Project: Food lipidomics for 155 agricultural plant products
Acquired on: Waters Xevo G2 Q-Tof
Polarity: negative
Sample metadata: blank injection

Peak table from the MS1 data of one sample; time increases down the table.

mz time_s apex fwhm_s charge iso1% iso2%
695.466 494 2.1e2 2 - - -
107.024 494 1.4e2 3 - - -
430.627 494 1.4e2 2 - - -
199.806 494 1.9e2 2 - - -
148.050 494 1.8e2 4 - - -
318.710 494 1.6e2 2 - - -
670.458 494 1.4e2 2 - - -
673.482 495 2.0e2 2 - - -
107.028 495 1.9e2 1 - - -
219.848 495 3.7e2 1 - - -
138.021 495 1.6e2 3 - - -
324.719 495 1.6e2 2 - - -
100.935 496 4.4e2 1 - - -
144.882 496 4.2e2 2 - - -
142.882 496 4.0e2 1 - - -
693.441 496 3.2e2 1 - - -
119.945 496 1.4e2 3 - - -
299.204 497 4.1e2 2 - - -
179.861 497 1.6e2 2 - - -
119.024 497 1.6e2 3 - - -
134.036 497 2.0e2 1 - - -
221.840 497 1.8e2 2 - - -
139.008 497 1.7e2 4 - - -
142.878 497 3.7e2 1 - - -
173.114 497 1.5e2 2 - - -
157.048 497 1.3e2 2 - - -
219.845 498 3.6e2 3 - - -
100.934 498 2.1e2 1 - - -
142.887 498 3.4e2 2 - - -
669.448 498 2.8e2 6 - - -
324.710 498 2.8e2 3 - - -
134.039 498 1.5e2 3 - - -
181.939 498 1.9e2 8 - - -
106.039 499 3.1e2 1 - - -
144.882 499 4.2e2 3 - - -
693.448 499 2.7e2 4 - - -
243.904 499 2.4e2 2 - - -
136.049 499 2.5e2 2 - - -
428.632 499 1.6e2 1 - - -
189.858 500 2.6e2 2 - - -
